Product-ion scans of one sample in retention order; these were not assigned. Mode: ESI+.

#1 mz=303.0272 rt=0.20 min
182.9708	6
183.9599	6
196.9857	6
200.9362	10
200.9696	23
201.9737	8
210.9666	8
214.9184	9
216.9525	12
218.9808	27
223.9361	6
232.9296	7
233.0069	18
234.9581	9
235.9600	7
241.9976	13
242.9938	12
250.9371	7
261.0043	100
262.0092	14
263.0093	24
278.0096	6
278.9821	7
280.9759	6
281.9031	7
284.9177	7
284.9773	8
298.9419	7

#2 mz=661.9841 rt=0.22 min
96.9167	6
112.8927	56
114.8882	17
122.9202	5
196.8713	8
212.8416	16
314.7736	4
338.7894	5
350.8077	7
354.7860	6
384.7858	5
394.8263	4
396.7654	6
424.7440	6
466.7248	9
494.6818	7
496.6866	7
512.6787	6
512.7039	5
524.6369	5
572.6654	5
586.6177	5
612.7076	4
614.6374	7
618.6255	5
628.6177	5
659.9854	100
661.9820	10

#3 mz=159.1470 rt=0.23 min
83.0439	8
90.9725	10
98.9155	7
100.0713	12
116.0444	3
119.9827	3
130.0800	5
145.0098	4
159.1475	100

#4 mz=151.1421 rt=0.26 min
76.0702	100
77.0718	2
78.9473	1
111.0074	1
127.9986	2
134.0253	2
151.1427	47

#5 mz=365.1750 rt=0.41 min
114.0638	4
129.0771	3
131.0790	3
145.0981	3
171.0616	5
173.0549	4
184.9267	2
185.0799	24
188.0282	3
192.0684	2
193.0806	2
201.0356	3
215.0187	2
218.0457	5
228.0022	2
239.0443	3
245.0690	2
269.9667	4
299.0402	3
301.2415	2
304.1554	2
317.0140	2
328.0787	3
346.8392	2
365.1757	100

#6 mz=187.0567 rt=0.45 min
100.0683	11
127.0405	4
128.0497	4
140.0663	3
141.0955	6
142.0793	5
143.0160	4
144.9891	4
146.9575	4
163.0016	5
163.9363	6
169.0829	5
170.0862	5
185.0895	4
187.0572	100

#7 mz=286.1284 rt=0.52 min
85.0231	12
86.0281	1
120.9624	1
125.0215	9
126.0231	1
143.0295	1
144.1008	2
196.0040	1
209.0435	30
210.0466	4
226.0741	1
227.0564	16
228.0599	1
267.1451	1
286.1288	100

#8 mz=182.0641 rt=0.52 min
94.0607	1
103.0346	2
107.0812	2
126.0252	13
136.0726	2
137.0598	2
138.0269	2
140.0424	2
141.9516	3
152.0099	1
155.0536	31
159.9607	3
164.0701	7
165.0409	3
167.0440	8
168.0360	2
180.0300	2
182.0658	100

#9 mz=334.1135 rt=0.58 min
81.0286	9
83.0058	5
114.0698	7
133.0589	4
141.0519	30
148.0399	4
149.0566	100
150.0610	18
151.0639	4
151.0935	7
154.9455	4
156.0839	4
167.0688	5
168.0514	5
171.0706	4
181.1022	4
193.0493	4
235.0196	4
236.9271	4
281.0660	7
282.0951	4
292.9556	6
298.1446	6
314.2004	5
318.0770	4

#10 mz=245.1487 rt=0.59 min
86.0558	5
86.0921	40
87.0850	8
98.9830	6
127.0331	6
130.0438	7
132.0623	100
140.0100	10
142.0881	8
143.0033	8
144.0943	6
164.1028	6
173.0892	5
175.0262	5
183.0914	6
184.0934	8
199.0688	4
199.1449	7
230.0927	6
245.1496	59

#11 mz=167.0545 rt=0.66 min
103.0488	1
107.0446	1
110.0317	2
120.0775	30
121.0801	5
131.0479	1
149.0561	2
167.0546	100

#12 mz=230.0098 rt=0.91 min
122.0548	6
142.0824	6
150.0105	3
150.0525	100
151.0143	5
151.0542	4
171.0922	5
185.1179	3
190.0242	4
198.0800	6
202.1087	4
205.9069	4
230.0123	32

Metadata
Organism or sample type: Homo sapiens
Acquired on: maXis
Run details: clinical group: healthy; material: urine
Title: DrugMetabolism
